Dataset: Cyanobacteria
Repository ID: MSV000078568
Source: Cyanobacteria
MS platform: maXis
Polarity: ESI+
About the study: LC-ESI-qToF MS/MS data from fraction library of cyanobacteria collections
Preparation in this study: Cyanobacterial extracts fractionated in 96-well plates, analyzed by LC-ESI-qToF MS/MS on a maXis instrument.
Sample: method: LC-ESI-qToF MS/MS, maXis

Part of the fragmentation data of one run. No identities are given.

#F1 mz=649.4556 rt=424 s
mz <- c(649.4503, 337.2296, 207.0997, 363.1546, 331.2256, 147.0578, 552.3121, 361.2188, 319.2404, 340.2542, 612.0209, 641.7737, 425.3238, 473.9545)
intensity <- c(100, 13, 9, 9, 8, 7, 6, 6, 6, 6, 6, 6, 6, 6)

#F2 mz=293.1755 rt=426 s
mz <- c(293.1712, 158.9669, 230.9547, 291.2211, 199.0299, 272.1828, 231.0576, 95.0720, 99.0403, 183.1231, 197.1615, 249.1422, 278.7797, 291.0785)
intensity <- c(100, 11, 9, 9, 8, 8, 8, 7, 7, 7, 7, 6, 6, 6)

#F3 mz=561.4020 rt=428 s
mz <- c(561.3963, 293.1719, 517.1569, 305.1294, 483.1812, 302.1156, 527.8024, 294.1898, 450.2017, 559.3959, 356.8964)
intensity <- c(100, 22, 9, 8, 8, 8, 8, 8, 8, 8, 7)

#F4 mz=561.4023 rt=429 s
mz <- c(561.4004, 288.9218, 143.0122, 140.1420, 295.1821, 341.2067, 116.0347, 451.2648, 293.1711, 356.9241, 177.1640, 451.2056, 460.1830, 407.8780)
intensity <- c(100, 10, 8, 7, 7, 7, 6, 6, 6, 6, 6, 6, 6, 6)

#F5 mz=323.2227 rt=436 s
mz <- c(249.1457, 323.2186, 149.0935, 305.2076, 208.1421, 121.0609, 321.2400, 180.1124, 221.1134, 237.1456, 321.1997, 250.1511, 223.1292, 233.1897)
intensity <- c(100, 64, 22, 17, 15, 13, 12, 12, 11, 11, 9, 9, 7, 5)

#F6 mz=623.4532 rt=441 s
mz <- c(323.2189, 221.1154, 324.2229, 222.1169)
intensity <- c(100, 59, 16, 12)

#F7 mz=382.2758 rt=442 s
mz <- c(382.2729, 305.2105, 153.0515, 137.0564, 269.0744, 107.0467, 209.1141, 108.0544, 306.2129, 380.2030, 271.1184, 289.0884, 380.2448, 208.1055)
intensity <- c(100, 13, 10, 9, 9, 7, 7, 6, 6, 6, 5, 5, 5, 5)

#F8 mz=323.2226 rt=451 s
mz <- c(321.2396, 221.1135, 193.0834, 323.2198, 149.0929, 222.1178, 306.2083, 321.1971, 303.1927, 278.2175, 194.0872, 293.8872, 300.8934, 163.1090)
intensity <- c(100, 70, 59, 57, 17, 16, 15, 13, 12, 11, 7, 7, 7, 7)

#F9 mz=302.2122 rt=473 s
mz <- c(302.2083, 216.1098, 132.9903, 135.0872, 300.1439, 283.2579, 215.1032, 251.1354, 300.2784, 300.3270, 277.1378, 262.9831, 300.3612, 259.2203)
intensity <- c(100, 7, 7, 7, 7, 7, 6, 6, 6, 6, 6, 6, 5, 5)

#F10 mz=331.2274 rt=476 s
mz <- c(331.2247, 199.0978, 149.1338, 329.2024, 179.0711, 217.0751, 221.0904, 233.1192, 245.1502, 137.0094, 266.8997, 273.1793, 213.1722, 220.9365)
intensity <- c(100, 10, 9, 9, 8, 8, 8, 8, 8, 7, 7, 7, 7, 7)

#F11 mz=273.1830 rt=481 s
mz <- c(273.1801, 230.2185, 229.2160, 156.1114, 214.9366, 260.0025, 231.2287, 188.1700, 185.0190, 211.2092, 125.1025)
intensity <- c(100, 47, 22, 8, 8, 8, 7, 7, 7, 7, 6)

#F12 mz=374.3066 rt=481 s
mz <- c(273.1753, 267.1597, 245.1500, 370.1825, 353.9330, 131.9512, 246.0046, 351.1638, 371.1788, 261.7770, 306.2186, 351.6600)
intensity <- c(100, 79, 62, 55, 45, 44, 42, 42, 40, 37, 37, 37)

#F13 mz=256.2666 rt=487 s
mz <- c(256.2641, 102.0906, 119.0838, 212.1475, 213.0007, 224.1937, 213.1314, 232.9498, 74.1070, 193.1332, 241.0539, 99.0446, 149.1265, 170.8343)
intensity <- c(100, 3, 3, 2, 2, 2, 2, 2, 2, 2, 2, 2, 2, 2)

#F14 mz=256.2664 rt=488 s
mz <- c(256.2636, 161.1375, 144.1378, 247.1238, 207.0419, 213.9256, 195.0966, 185.1194, 133.1005, 223.1729, 228.2321, 103.0763, 170.0185, 216.2022)
intensity <- c(100, 4, 3, 3, 3, 3, 3, 2, 2, 2, 2, 2, 2, 2)

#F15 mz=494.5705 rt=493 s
mz <- c(494.5640, 288.9235, 226.9510, 211.0941, 309.2814, 299.7858, 323.1618, 316.2296, 382.3093, 335.2626, 123.1184, 381.3020, 428.9865, 420.8958)
intensity <- c(100, 17, 14, 8, 8, 7, 7, 7, 6, 6, 6, 6, 6, 6)

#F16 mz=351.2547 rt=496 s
mz <- c(249.1465, 351.2515, 208.1440, 149.0954, 333.2392, 250.1492, 248.1348, 277.1788)
intensity <- c(100, 60, 14, 14, 13, 10, 6, 5)

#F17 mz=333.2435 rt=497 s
mz <- c(333.2400, 313.2775, 239.2380, 331.2614, 195.0899, 331.2234, 153.1341, 257.2397, 203.1310, 97.0992, 273.0474, 111.1033, 331.1252, 141.1733)
intensity <- c(100, 30, 25, 16, 12, 10, 9, 9, 8, 8, 8, 8, 8, 8)

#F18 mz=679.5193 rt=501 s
mz <- c(351.2498, 221.1152, 352.2523, 677.4789, 333.2371, 351.2081, 222.1205, 177.1310, 409.1648, 321.2533, 654.3350, 180.1113, 367.2437, 568.0629)
intensity <- c(100, 36, 35, 18, 17, 11, 11, 10, 9, 9, 9, 8, 8, 8)

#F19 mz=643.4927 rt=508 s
mz <- c(333.2409, 334.2437, 226.9491, 430.8965, 554.2350, 473.3404, 294.9323, 335.2475, 549.2141, 337.1927, 612.4008, 437.1285, 466.5228, 641.2565)
intensity <- c(100, 26, 11, 10, 10, 10, 9, 9, 9, 9, 9, 8, 8, 6)

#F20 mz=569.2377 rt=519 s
mz <- c(430.9157, 362.9306, 366.9125, 287.2044, 311.2164, 534.3441, 540.3418, 156.9958, 458.8435, 466.5282, 275.9862, 282.2708, 435.8732, 226.9517)
intensity <- c(100, 82, 82, 52, 49, 47, 45, 41, 41, 39, 38, 38, 38, 37)

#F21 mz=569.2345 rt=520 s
mz <- c(569.2301, 226.9523, 158.9629, 362.9190, 430.9069, 247.0866, 249.1715, 533.3329, 198.9578, 555.5067, 280.1484, 537.9901, 231.1010, 436.1770)
intensity <- c(100, 14, 12, 9, 9, 5, 5, 5, 5, 5, 4, 4, 4, 4)

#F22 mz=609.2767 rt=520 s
mz <- c(609.2717, 502.2362, 560.2264, 591.2611, 604.7524, 592.1614, 607.3682, 123.0389, 465.2700, 536.5138, 526.2961, 335.2336, 559.2449, 333.2323)
intensity <- c(100, 16, 13, 12, 12, 11, 11, 11, 11, 11, 11, 10, 10, 10)

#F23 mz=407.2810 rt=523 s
mz <- c(309.2039, 207.0988, 261.1828, 310.2076, 149.0952, 208.1024, 291.1917, 262.1895, 345.2737, 221.1187, 260.1824, 121.0663, 289.2179, 383.8395)
intensity <- c(100, 96, 62, 29, 23, 20, 18, 16, 13, 11, 9, 9, 8, 8)

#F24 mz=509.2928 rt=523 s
mz <- c(509.2882, 297.1274, 405.6619, 336.2905, 456.4374, 226.9499, 270.3379, 179.1164, 465.3978, 489.3084, 207.1162, 490.2863, 176.9282, 337.2109)
intensity <- c(100, 11, 9, 9, 9, 9, 9, 9, 9, 9, 8, 8, 8, 8)

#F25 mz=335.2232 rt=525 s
mz <- c(335.2184, 333.2384, 223.0891, 290.9058, 333.1401, 268.8488, 135.1194, 289.0045, 174.1540, 249.9160, 284.2668, 146.8311, 99.0763, 144.9848)
intensity <- c(100, 20, 4, 3, 3, 2, 2, 2, 2, 2, 2, 2, 2, 2)

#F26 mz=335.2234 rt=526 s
mz <- c(335.2198, 333.2395, 223.0957, 299.2339, 169.0465, 333.1358, 269.1217, 223.9463, 136.0604, 311.1807, 117.0960, 219.2091, 268.9617, 316.2429)
intensity <- c(100, 16, 5, 2, 2, 2, 1, 1, 1, 1, 1, 1, 1, 1)

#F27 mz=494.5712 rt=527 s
mz <- c(494.5647, 158.9618, 256.0955, 226.9554, 422.2964, 228.1507, 492.4388, 352.2164, 363.2420, 268.2962, 378.8139, 250.2181, 264.8905, 183.0964)
intensity <- c(100, 10, 7, 6, 6, 6, 6, 6, 5, 5, 5, 5, 5, 4)

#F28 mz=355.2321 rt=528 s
mz <- c(355.2267, 335.2921, 353.2334, 120.0087, 311.8379, 123.0475, 353.2732, 353.3232, 339.3304, 113.0842, 164.1121, 295.0725, 288.9171, 314.2943)
intensity <- c(100, 11, 10, 7, 7, 6, 6, 6, 6, 6, 6, 6, 5, 5)

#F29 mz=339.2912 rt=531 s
mz <- c(339.2877, 111.0070, 223.0918, 336.7984, 237.1120, 153.0606, 149.1364, 260.0447, 108.0555, 150.0956, 150.1224, 294.8745, 227.2141, 292.8990)
intensity <- c(100, 5, 4, 4, 3, 3, 3, 3, 3, 3, 3, 3, 2, 2)

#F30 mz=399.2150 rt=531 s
mz <- c(399.2119, 201.1336, 243.0723, 397.1939, 156.1018, 226.9471, 397.2517)
intensity <- c(100, 8, 8, 8, 7, 7, 7)

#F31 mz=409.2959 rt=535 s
mz <- c(309.2031, 179.1056, 207.0987, 149.0943, 310.2142, 273.9557, 247.1992, 349.1821, 292.1981, 111.0076, 406.3397, 133.0842, 246.1886, 101.0992)
intensity <- c(100, 35, 20, 19, 16, 13, 12, 12, 12, 12, 11, 11, 10, 10)

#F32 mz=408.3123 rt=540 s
mz <- c(250.1764, 221.1745, 266.1739, 362.3005, 267.1711, 251.1815, 164.1043, 222.1818, 248.1660, 226.9443, 309.2024, 192.1358, 406.2845, 108.0408)
intensity <- c(100, 53, 31, 26, 19, 19, 18, 18, 17, 13, 12, 12, 11, 10)

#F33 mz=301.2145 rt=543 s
mz <- c(301.2120, 258.2503, 257.2495, 298.2608, 259.2527, 275.2756, 235.1331, 276.2573, 264.1719, 149.1266, 239.2375, 187.1669, 152.9473, 207.1736)
intensity <- c(100, 50, 18, 8, 8, 7, 7, 7, 7, 6, 6, 6, 6, 6)

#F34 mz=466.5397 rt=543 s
mz <- c(466.5346, 335.1839, 336.1875, 463.3001, 242.2838, 337.2330, 369.0466, 416.2411, 214.2197, 251.1165, 463.4122, 137.1050, 279.1561, 292.2010)
intensity <- c(100, 59, 15, 15, 9, 8, 7, 7, 7, 7, 7, 7, 6, 6)

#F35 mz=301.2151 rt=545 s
mz <- c(301.2109, 258.2519, 257.2462, 259.2528, 276.2594, 240.2406, 107.0317, 223.2415, 233.0352, 110.1009, 124.1220, 209.1926, 103.0763, 235.1211)
intensity <- c(100, 56, 20, 20, 13, 12, 6, 5, 5, 5, 4, 4, 4, 4)

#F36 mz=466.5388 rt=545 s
mz <- c(466.5335, 335.1866, 463.2964, 464.3094, 139.0390, 336.1855, 313.2070, 242.2872, 407.2675, 167.0756, 445.3274, 215.2611, 243.2843, 167.0576)
intensity <- c(100, 18, 11, 8, 7, 7, 6, 6, 6, 5, 5, 5, 5, 5)

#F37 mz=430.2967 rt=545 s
mz <- c(430.2922, 427.3423, 428.3440, 218.7913, 428.7266, 428.2999, 100.9615, 226.9550, 411.3263, 145.1025, 367.4388, 409.3467, 318.1719)
intensity <- c(100, 32, 24, 13, 12, 12, 10, 10, 10, 9, 8, 8, 6)

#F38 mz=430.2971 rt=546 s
mz <- c(430.2911, 427.3434, 336.2105, 428.2198, 313.2104, 428.3484, 209.0832, 226.9544, 397.2361, 317.0829, 270.1320, 258.2728, 333.0394, 360.1501)
intensity <- c(100, 19, 7, 7, 7, 7, 6, 5, 5, 5, 5, 5, 5, 5)

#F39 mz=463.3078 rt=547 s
mz <- c(463.3026, 335.1895, 399.1664, 380.2531, 135.0503, 242.2841, 359.2178, 301.2192, 314.2151, 268.1598, 461.4949, 319.2947, 257.2439, 221.1084)
intensity <- c(100, 69, 64, 44, 43, 43, 41, 38, 37, 36, 34, 33, 32, 31)

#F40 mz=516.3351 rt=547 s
mz <- c(516.3279, 239.2357, 257.2500, 348.1754, 180.0899, 221.1140, 442.0189, 240.2375, 188.1018, 334.2204, 449.1738, 119.0512, 453.1392, 514.3593)
intensity <- c(100, 14, 5, 5, 5, 5, 5, 4, 4, 4, 4, 4, 4, 4)

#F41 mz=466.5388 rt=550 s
mz <- c(466.5337, 137.0574, 111.0047, 353.2314, 140.1464, 370.7302, 463.3071, 111.0257, 225.1243, 189.0556, 463.7971, 183.2122, 219.0882, 242.2811)
intensity <- c(100, 4, 3, 3, 3, 3, 2, 2, 2, 2, 2, 2, 2, 2)

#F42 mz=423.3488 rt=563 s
mz <- c(288.9241, 385.2393, 421.2991, 315.2353, 353.2335, 355.2348, 121.1058, 420.2747, 398.1607, 405.3589)
intensity <- c(100, 67, 63, 59, 59, 59, 53, 53, 49, 32)

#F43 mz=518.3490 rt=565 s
mz <- c(518.3445, 235.1307, 250.0784, 221.0568, 276.0870, 278.0962, 291.2830, 515.3649, 436.2697, 243.9458, 255.1221, 277.1809, 314.8503, 319.2625)
intensity <- c(100, 60, 42, 39, 39, 36, 36, 34, 33, 30, 30, 30, 30, 29)

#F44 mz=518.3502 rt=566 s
mz <- c(518.3453, 276.0824, 190.0525, 221.0663, 253.0600, 111.0391, 516.3511, 500.3356, 208.0541, 148.0445, 303.2346, 486.2406, 461.5205, 164.0510)
intensity <- c(100, 25, 16, 15, 10, 9, 9, 8, 8, 7, 7, 7, 7, 6)

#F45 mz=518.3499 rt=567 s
mz <- c(518.3443, 276.0771, 315.2213, 516.3659, 148.0373, 153.0506, 226.9620, 246.1985, 486.2404, 221.0640, 128.9565, 449.1917, 515.3683)
intensity <- c(100, 24, 20, 20, 16, 16, 16, 15, 15, 15, 14, 13, 10)

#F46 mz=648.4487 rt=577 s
mz <- c(648.4413, 226.9500, 492.0598, 586.2616, 203.0632, 510.8540, 165.0953, 385.2996, 407.2150, 539.2549, 228.9604, 155.1111, 307.2159, 475.2957)
intensity <- c(100, 14, 12, 11, 9, 9, 9, 9, 9, 8, 8, 8, 8, 7)

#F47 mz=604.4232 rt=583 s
mz <- c(604.4164, 224.1256, 477.3440, 406.3322, 139.1519, 602.2632, 226.9496, 250.0036, 587.4240, 308.9209, 296.0002, 310.9216, 336.9227, 390.2853)
intensity <- c(100, 5, 5, 5, 4, 4, 4, 4, 4, 4, 4, 4, 4, 4)

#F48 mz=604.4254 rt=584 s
mz <- c(604.4172, 276.1710, 151.1335, 209.1404, 250.0105, 602.4478, 420.3139, 136.9977, 305.1365, 320.2160, 131.9868, 182.8916, 265.1337, 562.3564)
intensity <- c(100, 12, 11, 11, 11, 10, 10, 10, 9, 9, 9, 9, 9, 8)

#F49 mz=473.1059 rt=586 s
mz <- c(471.1060, 473.1043, 128.1445, 172.1149, 116.0508, 200.9502, 471.3284, 174.1092, 286.0287, 471.3795, 470.3836, 288.0331, 329.1734, 395.1643)
intensity <- c(100, 76, 21, 18, 8, 7, 7, 6, 6, 6, 6, 5, 5, 5)

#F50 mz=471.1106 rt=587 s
mz <- c(471.1050, 172.1161, 116.0525, 286.0332, 173.1169, 468.5399, 128.1436, 288.0290, 270.0231, 467.5343, 469.5443, 158.9695, 330.3098, 267.1503)
intensity <- c(100, 20, 9, 6, 5, 5, 4, 3, 2, 2, 2, 2, 2, 2)

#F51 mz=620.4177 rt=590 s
mz <- c(620.4127, 618.4601, 485.3236, 235.1362, 236.1352, 293.2021, 383.0758, 147.0373, 165.1260, 609.4052, 550.3483, 618.6475, 325.2220, 522.3349)
intensity <- c(100, 12, 10, 9, 9, 9, 9, 8, 8, 8, 8, 8, 7, 7)

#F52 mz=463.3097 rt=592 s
mz <- c(463.3061, 242.2842, 270.3149, 364.2976, 221.1496, 144.8962, 343.2057, 448.3560, 341.3057, 214.2516, 271.2615, 460.3663, 242.2080, 275.1929)
intensity <- c(100, 29, 24, 18, 18, 17, 16, 16, 15, 15, 15, 15, 14, 14)

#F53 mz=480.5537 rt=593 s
mz <- c(480.5496, 158.9619, 237.1138, 478.2462, 270.3248, 447.0843, 179.0658, 405.2131, 353.2021, 464.5009, 138.0270, 345.2145, 433.8929, 247.1675)
intensity <- c(100, 10, 9, 8, 7, 6, 5, 5, 5, 5, 5, 5, 5, 5)

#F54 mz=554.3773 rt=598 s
mz <- c(554.3701, 551.8946, 486.7010, 543.8955, 216.9314, 223.0925, 543.3758, 199.0585, 518.3348, 551.3502, 158.9669, 207.1019, 426.2241, 552.4277)
intensity <- c(100, 14, 9, 9, 9, 9, 9, 8, 8, 8, 8, 8, 8, 8)

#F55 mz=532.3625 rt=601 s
mz <- c(532.3564, 530.5316, 226.9495, 521.8797, 210.1117, 466.2126, 347.2219, 507.4810, 417.3421, 465.2203, 293.1646, 529.4078, 530.3790, 395.2193)
intensity <- c(100, 12, 7, 6, 6, 6, 5, 5, 5, 5, 4, 4, 4, 4)

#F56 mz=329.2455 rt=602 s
mz <- c(329.2440, 285.2777, 286.2810, 109.1028, 215.0303, 304.3038, 123.8946, 264.9913, 158.1350, 326.3608, 240.9645, 249.2434, 327.1528, 267.2609)
intensity <- c(100, 11, 10, 8, 7, 6, 5, 5, 5, 5, 5, 5, 5, 4)

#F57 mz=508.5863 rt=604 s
mz <- c(437.7697, 505.4006, 251.1638, 270.2758, 288.9270, 189.1051, 240.2667, 166.0890, 314.2325, 373.7028, 155.1011, 270.3151, 90.9740, 256.2997)
intensity <- c(100, 92, 88, 86, 86, 81, 78, 76, 75, 73, 71, 70, 68, 68)

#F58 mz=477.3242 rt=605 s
mz <- c(477.3199, 475.3269, 474.3055, 474.8236, 365.1921, 475.1028, 143.1527, 381.3135, 391.9384, 233.1051, 470.0687, 475.2390, 207.1222, 303.2174)
intensity <- c(100, 6, 3, 3, 2, 2, 2, 2, 2, 2, 2, 2, 2, 2)

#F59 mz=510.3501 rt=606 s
mz <- c(508.5795, 510.3434, 363.6563, 158.9646, 306.8863, 105.0682, 151.0481, 191.1030, 437.2372, 283.2615, 481.8269, 256.2553, 337.2625, 453.8096)
intensity <- c(100, 71, 14, 14, 12, 10, 9, 9, 9, 9, 9, 8, 8, 8)

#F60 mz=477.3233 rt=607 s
mz <- c(477.3201, 475.3246, 256.2587, 325.1435, 474.2927, 321.2469, 181.1282, 359.3087, 397.2325, 209.0805, 173.1159, 333.2940, 153.0582, 228.2776)
intensity <- c(100, 17, 12, 11, 11, 11, 10, 10, 10, 9, 9, 9, 9, 9)

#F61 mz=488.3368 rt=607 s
mz <- c(488.3335, 485.8565, 477.3336, 486.3513, 477.8424, 341.2035, 371.2991, 486.5139, 200.9504, 177.1113, 336.2583, 351.2170, 478.3385, 239.1239)
intensity <- c(100, 6, 5, 5, 5, 4, 4, 4, 4, 4, 4, 4, 4, 3)

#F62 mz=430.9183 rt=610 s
mz <- c(226.9514, 158.9653, 429.3074, 294.9352, 122.0580, 135.0514, 428.2392, 388.8424, 196.0007, 317.0040, 140.9628, 428.2864, 172.1163, 65.9458)
intensity <- c(100, 23, 16, 14, 11, 9, 9, 8, 8, 8, 8, 8, 8, 7)

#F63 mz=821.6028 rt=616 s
mz <- c(821.5952, 226.9527, 158.9618, 566.8791, 755.7485, 347.2292, 431.3553, 482.7662, 620.7432, 495.3144, 634.8760, 315.3413, 551.4319, 619.7766)
intensity <- c(100, 27, 10, 9, 8, 7, 7, 7, 7, 7, 7, 7, 7, 7)

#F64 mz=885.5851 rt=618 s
mz <- c(495.2994, 494.5658, 496.3026, 413.2646, 495.5696, 414.2686, 497.3050, 885.5807, 362.9285, 301.1345, 365.7545)
intensity <- c(100, 60, 41, 24, 23, 11, 9, 8, 8, 4, 4)

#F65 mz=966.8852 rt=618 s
mz <- c(494.5667, 495.5725, 495.3010, 496.3061, 495.3592, 413.2739, 362.9308, 496.5728, 226.9464, 495.4776, 472.7782, 217.8120, 492.5541, 752.4045)
intensity <- c(100, 44, 37, 33, 15, 12, 10, 9, 9, 8, 7, 7, 7, 6)

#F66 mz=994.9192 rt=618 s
mz <- c(522.5974, 523.5980, 524.6098, 226.9509, 158.9630, 464.8360, 495.3020, 722.7360, 729.0314, 524.7946, 763.2859, 228.9488, 362.1890, 518.5712)
intensity <- c(100, 62, 11, 10, 9, 6, 6, 5, 5, 5, 5, 5, 5, 5)

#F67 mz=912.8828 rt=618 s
mz <- c(522.5981, 523.5995, 524.6064, 226.9527)
intensity <- c(100, 38, 12, 5)

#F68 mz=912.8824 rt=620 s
mz <- c(522.5988, 523.5989, 259.1715, 226.9471, 525.6151, 524.6000, 909.6738, 467.5609, 260.1696, 376.8766, 340.1381, 844.8058, 238.9085, 217.0931)
intensity <- c(100, 28, 20, 11, 10, 9, 8, 7, 7, 7, 7, 7, 6, 6)

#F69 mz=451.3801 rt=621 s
mz <- c(451.3753, 413.2639, 214.2140, 265.1471, 208.1030, 342.3071, 436.4012, 164.1072, 158.9546, 413.3147, 184.8883, 411.2139, 448.3874)
intensity <- c(100, 10, 9, 8, 8, 7, 7, 7, 7, 6, 6, 6, 5)

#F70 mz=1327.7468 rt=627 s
mz <- c(1327.7307, 226.9496, 1295.7340, 1261.7393, 1296.7323, 259.1635, 748.4093, 854.4303, 547.2509, 1294.7224, 894.1544, 801.3864, 924.8494, 327.0938)
intensity <- c(100, 15, 13, 12, 10, 9, 9, 8, 8, 8, 8, 7, 7, 7)

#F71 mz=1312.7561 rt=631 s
mz <- c(1312.7416, 226.9524, 1246.7676, 1278.7522, 1279.7334, 452.9897, 559.2548, 1245.7517, 837.4286, 1213.7466, 371.1941, 821.4446, 1280.7351, 561.2407)
intensity <- c(100, 18, 18, 18, 16, 13, 11, 11, 11, 10, 9, 9, 9, 9)

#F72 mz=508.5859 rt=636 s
mz <- c(508.5797, 306.8950, 506.5632, 461.4121, 146.1251, 372.1631, 409.7198, 437.2440, 487.8071, 309.1927, 505.3164, 282.3105, 430.3256, 442.8596)
intensity <- c(100, 6, 4, 3, 2, 2, 2, 2, 2, 2, 2, 2, 2, 2)

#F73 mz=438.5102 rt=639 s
mz <- c(392.3365, 162.9364, 301.1760, 351.1943, 380.3623, 371.1659, 216.9229, 308.0714)
intensity <- c(100, 96, 96, 91, 85, 79, 74, 74)

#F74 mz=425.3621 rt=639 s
mz <- c(425.3613, 401.2488, 423.7628, 234.0358, 340.2186, 194.7966, 156.9210, 184.8867)
intensity <- c(100, 6, 6, 6, 5, 5, 5, 5)

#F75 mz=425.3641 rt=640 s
mz <- c(425.3618, 152.1017, 357.1555, 321.6784, 200.0652, 226.9501, 360.0180, 202.9896, 375.1897, 343.8295, 191.9045, 271.2257, 381.2139, 385.1707)
intensity <- c(100, 3, 3, 3, 3, 3, 3, 2, 2, 2, 2, 2, 2, 2)

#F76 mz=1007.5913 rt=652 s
mz <- c(939.5901, 940.5946, 1007.5874, 941.5937, 226.9516, 242.9300, 942.6191, 883.3506, 939.2697, 943.6300, 238.9109, 702.8684, 925.8011, 158.9671)
intensity <- c(100, 59, 27, 25, 21, 17, 13, 12, 12, 10, 10, 10, 10, 9)

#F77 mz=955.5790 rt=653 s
mz <- c(955.5664, 226.9513, 692.2437, 466.5408, 227.9675, 531.2471, 789.0574, 478.1505, 953.5309, 251.1196, 298.9141, 508.5797, 502.3110, 583.8831)
intensity <- c(100, 14, 6, 6, 6, 6, 6, 6, 5, 5, 5, 5, 5, 5)

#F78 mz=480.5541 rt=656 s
mz <- c(480.5485, 441.3011, 436.9909, 478.7944, 443.2876, 254.2861, 257.3009, 226.2490, 216.9195, 379.9109, 320.8787, 341.7947, 417.3253, 302.8669)
intensity <- c(100, 6, 6, 5, 5, 5, 5, 5, 5, 5, 5, 5, 5, 4)

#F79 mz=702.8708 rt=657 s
mz <- c(226.9514, 430.9151, 362.9266, 498.9024, 566.8798, 700.7849, 389.1976, 386.8756, 608.8109, 158.9651, 501.7805, 641.5535, 362.1660, 387.3181)
intensity <- c(100, 43, 29, 18, 15, 14, 12, 11, 11, 11, 10, 10, 10, 10)

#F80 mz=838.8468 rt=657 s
mz <- c(226.9510, 702.8583, 498.9104, 566.8871, 362.9304, 770.8549, 634.8974, 463.2408, 552.5408, 494.5663, 703.8677, 158.9635, 327.1523, 352.1646)
intensity <- c(100, 25, 22, 22, 16, 15, 13, 11, 11, 11, 10, 10, 10, 10)

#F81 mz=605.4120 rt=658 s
mz <- c(605.4033, 603.4088, 602.3869, 158.9595, 494.2919, 519.3416, 179.0724, 326.8824, 353.8099, 376.8839, 535.4255, 548.6082, 596.9747, 246.1205)
intensity <- c(100, 23, 9, 9, 9, 9, 8, 8, 8, 8, 8, 8, 8, 7)

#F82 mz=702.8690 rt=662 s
mz <- c(430.9160, 226.9525, 362.9271, 498.8986, 571.3624, 572.3606, 158.9619, 566.8847, 431.9127, 701.3382, 432.9162, 499.9029, 118.1193, 227.9586)
intensity <- c(100, 73, 47, 37, 17, 16, 15, 13, 13, 13, 9, 9, 8, 8)

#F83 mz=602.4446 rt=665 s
mz <- c(600.4185, 602.4424, 179.0694, 225.0783, 158.9652, 163.0786, 161.0577, 490.3112, 433.2543, 207.0639, 362.9247, 226.9525, 321.1366, 411.2735)
intensity <- c(100, 98, 60, 54, 47, 43, 42, 40, 39, 38, 32, 32, 31, 30)

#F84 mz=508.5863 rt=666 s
mz <- c(508.5820, 506.5566, 158.9647, 254.2998, 390.3444, 505.4706, 253.8778, 373.1610, 441.2930, 256.2687, 402.9972, 184.8868, 196.0711, 172.8645)
intensity <- c(100, 6, 4, 4, 4, 4, 3, 3, 3, 3, 3, 3, 3, 3)

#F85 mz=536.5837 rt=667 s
mz <- c(534.5646, 471.7930, 284.2954, 453.7870, 282.3379, 256.2632, 284.8147, 469.7995, 272.1773, 533.8430, 155.0716, 533.3837, 158.9647, 239.1269)
intensity <- c(100, 88, 84, 75, 60, 49, 47, 47, 46, 45, 43, 43, 42, 42)

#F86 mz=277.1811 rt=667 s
mz <- c(277.1771, 254.0630, 236.0621, 256.0612, 212.0146, 140.9633, 231.9307, 236.0407, 180.9673, 190.0069, 214.0132, 249.1337, 196.1631, 275.1597)
intensity <- c(100, 29, 17, 12, 10, 10, 9, 9, 8, 8, 8, 8, 8, 6)

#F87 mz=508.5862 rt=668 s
mz <- c(508.5810, 226.9540, 306.8928, 505.5413, 506.5647, 346.7968, 439.1456, 505.3815, 276.8862, 323.8702, 284.3026, 489.8035, 210.1176, 256.2925)
intensity <- c(100, 5, 5, 3, 3, 2, 2, 2, 2, 2, 2, 2, 2, 1)

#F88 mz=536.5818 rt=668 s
mz <- c(284.2949, 534.5952, 495.5317, 534.4494, 252.8434, 533.3280, 533.4349, 430.9253, 256.2552, 533.3699, 534.3131, 285.3002, 128.9520, 158.9620)
intensity <- c(100, 56, 44, 43, 42, 34, 34, 33, 32, 32, 32, 32, 31, 30)

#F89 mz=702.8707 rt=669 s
mz <- c(430.9143, 226.9505, 700.4745, 158.9636, 566.8858, 431.9206, 362.9273, 498.9008, 702.8766, 294.9370, 320.1493, 634.8796, 302.1370, 499.9190)
intensity <- c(100, 55, 52, 42, 29, 27, 26, 25, 19, 17, 16, 15, 12, 10)

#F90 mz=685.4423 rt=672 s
mz <- c(685.4362, 683.4928, 226.9542, 577.3681, 681.6648, 608.9042, 155.0838, 203.1455, 401.2326, 465.2391, 362.9293, 481.2850, 423.9182, 403.2644)
intensity <- c(100, 25, 13, 13, 12, 12, 12, 11, 10, 10, 10, 9, 9, 9)

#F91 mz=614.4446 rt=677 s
mz <- c(614.4388, 502.3135, 390.1900, 503.3180, 226.9583, 138.8962, 511.3182, 610.9193, 153.0533, 322.8757, 257.1772, 334.1230, 443.2637, 479.4144)
intensity <- c(100, 27, 16, 14, 6, 6, 6, 6, 6, 6, 5, 5, 5, 5)
